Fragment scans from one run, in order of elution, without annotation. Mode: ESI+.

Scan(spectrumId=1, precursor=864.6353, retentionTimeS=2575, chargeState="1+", peaks=[(227.2086, 67), (255.2416, 100), (463.2893, 13), (487.4328, 3), (509.3030, 26), (515.5156, 3), (805.7203, 4), (846.7375, 12), (847.7491, 37)])

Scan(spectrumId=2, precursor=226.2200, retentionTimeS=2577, peaks=[(86.1000, 20), (100.1101, 10), (140.1233, 5), (141.1691, 16), (150.0950, 40), (153.1401, 5), (166.0715, 47), (167.1280, 100), (168.1685, 3), (169.1539, 6), (170.1939, 4), (180.2336, 5), (184.1894, 8), (192.1854, 5), (208.2540, 39), (209.1479, 16)])

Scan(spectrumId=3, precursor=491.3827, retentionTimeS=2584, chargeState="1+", peaks=[(123.1346, 3), (271.2674, 5), (359.4008, 5), (361.3533, 3), (389.4572, 4), (403.2415, 5), (404.3081, 3), (415.3980, 4), (417.3286, 5), (431.4980, 30), (433.4994, 7), (435.4736, 6), (445.4632, 6), (450.3839, 3), (455.5294, 8), (459.5505, 5), (473.4671, 100), (474.3770, 14), (483.0491, 7)])

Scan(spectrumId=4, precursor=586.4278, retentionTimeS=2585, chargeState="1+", peaks=[(324.1537, 7), (341.2165, 8), (342.1100, 7), (371.3185, 11), (383.2725, 11), (430.3498, 9), (446.4650, 7), (455.4798, 8), (473.4883, 8), (476.5658, 7), (501.2545, 12), (505.4111, 10), (510.2432, 10), (513.4923, 8), (517.1830, 8), (526.5243, 14), (527.6484, 9), (528.4105, 35), (529.5966, 7), (530.3766, 16), (530.9825, 10), (539.5804, 7), (542.4817, 7), (550.7189, 16), (551.4828, 24), (554.5574, 15), (568.5549, 100), (569.4251, 83)])

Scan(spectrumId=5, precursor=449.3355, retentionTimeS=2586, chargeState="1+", peaks=[(123.1499, 9), (165.1971, 5), (365.3839, 4), (389.4187, 6), (391.3986, 12), (393.4091, 8), (403.4443, 4), (407.5028, 4), (413.5013, 9), (431.4198, 100), (432.4083, 7), (433.2915, 4)])

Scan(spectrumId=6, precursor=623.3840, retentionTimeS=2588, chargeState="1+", peaks=[(399.1353, 8), (455.1973, 59), (511.2599, 100), (567.3224, 24)])

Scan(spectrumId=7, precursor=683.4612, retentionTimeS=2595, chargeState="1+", peaks=[(283.3259, 13), (309.3348, 9), (371.2448, 12), (383.3661, 9), (413.3860, 14), (429.2628, 42), (441.6558, 7), (451.3598, 9), (497.8697, 8), (521.5815, 8), (551.3466, 12), (552.7125, 100), (553.6669, 15), (567.7982, 8), (585.3820, 13), (607.7103, 9), (609.6816, 16), (610.5425, 9), (623.4869, 31), (624.5325, 30), (625.4604, 29), (627.4747, 10), (647.7802, 9), (649.7169, 10), (664.6336, 16), (665.6078, 72), (666.5500, 17), (672.3038, 8)])

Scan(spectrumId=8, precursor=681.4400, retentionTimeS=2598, peaks=[(96.1333, 7), (127.1570, 7), (133.0858, 7), (139.9156, 7), (171.1379, 30), (184.0730, 100), (185.0770, 13), (227.2005, 18), (276.9113, 6), (277.0706, 7), (283.2629, 34), (311.8560, 7), (323.2578, 31), (346.9353, 7), (363.1734, 10), (485.2625, 7), (547.2725, 7), (556.4691, 63), (557.4730, 48), (559.2422, 6)])

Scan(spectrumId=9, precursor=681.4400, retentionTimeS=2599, peaks=[(184.0370, 17), (283.2383, 14), (323.3017, 17), (324.3329, 15), (368.4495, 12), (397.8813, 10), (419.3975, 14), (475.4344, 8), (549.5692, 9), (556.6089, 50), (557.5926, 85), (561.7628, 16), (569.6315, 21), (577.4950, 13), (579.6326, 12), (593.4627, 17), (596.4730, 16), (603.2558, 9), (605.5434, 13), (620.7141, 10), (621.5385, 25), (623.6626, 21), (625.3206, 19), (637.5395, 15), (662.7570, 25), (663.7214, 100), (664.5363, 22), (673.1256, 11)])

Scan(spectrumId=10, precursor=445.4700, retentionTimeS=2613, peaks=[(132.0851, 64), (139.1281, 4), (189.1083, 13), (287.2188, 3), (289.1046, 4), (307.2399, 6), (314.3738, 100), (427.4212, 8), (429.0805, 38)])

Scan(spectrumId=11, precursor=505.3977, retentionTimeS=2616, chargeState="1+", peaks=[(283.1231, 3), (293.3043, 3), (335.3120, 3), (347.3411, 4), (391.4119, 3), (407.3839, 10), (415.3535, 3), (417.3851, 6), (431.5258, 3), (445.4067, 10), (447.4490, 11), (449.3373, 10), (459.3576, 8), (473.5062, 5), (487.4687, 100), (488.3806, 10), (496.9585, 14)])

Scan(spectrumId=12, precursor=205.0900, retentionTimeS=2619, peaks=[(81.0369, 17), (121.0965, 28), (135.1114, 61), (141.1051, 15), (149.1057, 100), (163.1119, 21), (164.0514, 30), (165.1722, 18), (188.0683, 39), (189.0269, 15)])

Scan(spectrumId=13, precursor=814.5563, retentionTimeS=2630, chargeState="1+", peaks=[(184.0318, 15), (548.6455, 4), (607.7380, 3), (628.8430, 5), (629.6449, 100), (671.5139, 5), (673.6652, 3), (716.5649, 6), (727.1260, 3), (727.7661, 8), (729.6292, 3), (733.9197, 3), (755.2511, 8), (756.2051, 4), (778.7592, 7), (780.7401, 7), (796.7520, 41), (797.6559, 4)])

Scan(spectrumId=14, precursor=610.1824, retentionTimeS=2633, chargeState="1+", peaks=[(149.0446, 18), (167.0552, 5), (221.0838, 24), (239.0944, 17), (266.9982, 3), (281.0508, 12), (285.0092, 27), (299.0613, 22), (344.9760, 5), (355.0693, 100), (400.9841, 10), (415.0358, 10), (418.9948, 7)])

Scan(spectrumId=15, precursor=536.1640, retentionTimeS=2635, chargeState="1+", peaks=[(147.0655, 4), (149.0448, 61), (167.0553, 19), (221.0840, 11), (223.0633, 9), (225.0426, 7), (239.0945, 7), (281.0509, 58), (299.0615, 100), (326.9655, 7), (341.0177, 7), (344.9760, 31), (359.0282, 13), (415.0361, 19)])

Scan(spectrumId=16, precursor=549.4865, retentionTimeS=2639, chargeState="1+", peaks=[(237.2449, 4), (437.2716, 9), (489.4854, 4), (493.3456, 100), (494.2678, 4), (531.5515, 14), (532.5571, 3)])

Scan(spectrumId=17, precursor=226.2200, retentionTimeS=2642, peaks=[(137.1570, 4), (150.1389, 64), (155.1817, 12), (166.1582, 100), (167.9950, 9), (169.0377, 12), (181.1693, 3), (208.2628, 70)])

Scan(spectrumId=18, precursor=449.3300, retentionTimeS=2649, peaks=[(99.1367, 4), (109.1302, 7), (123.1412, 11), (137.1752, 6), (141.1250, 14), (142.1521, 11), (143.1587, 3), (151.0948, 9), (163.1848, 4), (191.2063, 3), (207.1260, 7), (289.3079, 4), (290.3462, 8), (291.2550, 15), (307.3571, 8), (308.2798, 14), (309.2663, 16), (317.3630, 4), (323.3414, 4), (343.4080, 5), (361.4056, 3), (374.2076, 4), (389.4250, 11), (391.4503, 37), (413.4930, 13), (431.4374, 100), (432.4510, 14), (433.2068, 8)])

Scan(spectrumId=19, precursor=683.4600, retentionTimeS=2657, peaks=[(221.1184, 3), (314.3651, 6), (340.9823, 13), (355.0808, 16), (359.1501, 3), (429.1332, 100), (445.2549, 4), (552.8096, 34), (585.5279, 3), (609.5226, 4), (623.5402, 6), (624.6369, 4), (625.5492, 3), (627.5387, 3), (647.6712, 4), (651.5800, 4), (665.4960, 14), (666.4415, 7)])

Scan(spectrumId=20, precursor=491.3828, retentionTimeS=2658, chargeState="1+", peaks=[(123.1265, 6), (151.1824, 3), (271.2651, 6), (403.3409, 4), (415.5081, 4), (417.4025, 6), (419.5109, 3), (429.3881, 3), (431.3820, 18), (432.8025, 3), (433.4906, 10), (435.4673, 3), (459.4792, 5), (473.4828, 100), (474.4794, 8), (483.1207, 7)])

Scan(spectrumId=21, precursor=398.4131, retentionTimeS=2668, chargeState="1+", peaks=[(199.1235, 6), (267.2659, 4), (299.1296, 20), (300.2833, 5), (338.2886, 5), (339.3046, 6), (342.3652, 9), (363.3706, 3), (366.4295, 9), (370.4121, 6), (380.3987, 100), (381.4113, 62), (389.7601, 4)])

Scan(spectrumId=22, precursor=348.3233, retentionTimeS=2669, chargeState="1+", peaks=[(109.0821, 9), (123.0408, 9), (134.1407, 4), (136.0605, 5), (169.2018, 10), (177.1223, 9), (180.2322, 18), (207.2418, 8), (211.2425, 4), (216.0100, 5), (221.1793, 4), (222.2747, 5), (231.0217, 7), (232.2325, 7), (241.1290, 14), (263.2318, 12), (283.3410, 7), (285.2565, 8), (286.1703, 6), (289.1330, 9), (291.3534, 7), (302.2799, 10), (306.3229, 25), (312.1336, 10), (313.2004, 23), (320.3146, 12), (330.3804, 100), (331.2797, 60)])

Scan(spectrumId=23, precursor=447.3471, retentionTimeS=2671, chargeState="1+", peaks=[(83.0512, 3), (85.0557, 19), (99.0548, 14), (141.0259, 75), (149.0320, 4), (166.9822, 5), (287.8893, 3), (289.1082, 79), (307.1475, 100), (429.4674, 4), (431.1220, 3)])

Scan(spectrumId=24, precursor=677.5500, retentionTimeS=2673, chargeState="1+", peaks=[(124.9997, 3), (184.0732, 100), (185.0768, 29), (186.0774, 13)])

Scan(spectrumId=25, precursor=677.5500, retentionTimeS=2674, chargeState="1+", peaks=[(184.0262, 100), (185.0127, 33), (185.9852, 15), (555.5116, 10), (621.5753, 8), (659.6622, 21), (677.5475, 7)])

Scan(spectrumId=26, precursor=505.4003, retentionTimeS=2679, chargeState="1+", peaks=[(223.2482, 5), (235.2795, 3), (279.3019, 3), (281.1776, 5), (327.3131, 4), (417.4124, 5), (433.5163, 3), (445.4062, 11), (446.2091, 4), (447.5020, 13), (448.4589, 4), (449.3897, 18), (459.5395, 6), (463.3660, 3), (464.4587, 4), (473.5130, 5), (477.0104, 3), (487.5190, 100), (488.5784, 10), (496.9394, 6)])

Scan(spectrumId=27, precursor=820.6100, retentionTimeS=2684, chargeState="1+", peaks=[(227.1719, 71), (255.2242, 100), (481.2881, 3), (635.6576, 4), (802.7717, 10), (803.7040, 51)])

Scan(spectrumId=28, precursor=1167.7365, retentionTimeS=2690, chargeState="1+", peaks=[(397.3453, 23), (485.7461, 31), (516.7422, 31), (660.2527, 18), (785.8126, 21), (797.6710, 29), (828.9104, 24), (832.8080, 22), (860.8453, 18), (877.8783, 26), (879.6171, 26), (893.9921, 21), (903.6859, 22), (920.9758, 22), (984.8812, 18), (1017.9797, 28), (1025.6692, 54), (1035.7498, 29), (1047.9741, 20), (1060.2474, 22), (1062.1270, 16), (1064.9937, 20), (1066.7135, 48), (1082.9673, 35), (1107.8105, 24), (1109.7910, 59), (1137.8390, 49), (1150.0516, 100)])

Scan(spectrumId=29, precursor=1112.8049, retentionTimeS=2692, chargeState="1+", peaks=[(155.0703, 3), (227.2002, 94), (255.2314, 70), (283.2629, 100)])

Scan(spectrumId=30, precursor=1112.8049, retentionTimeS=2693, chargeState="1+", peaks=[(227.2389, 18), (255.2251, 45), (283.2193, 100), (415.4476, 3), (1094.7692, 6), (1095.8818, 33)])

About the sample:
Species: Homo sapiens
Mass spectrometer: LTQ Orbitrap Velos
Sample: treatment: icMERS-CoV infection; time: 12 h; method: lipidomics LC-MS/MS, HSST3 column, positive mode; material: primary lung fibroblasts
Data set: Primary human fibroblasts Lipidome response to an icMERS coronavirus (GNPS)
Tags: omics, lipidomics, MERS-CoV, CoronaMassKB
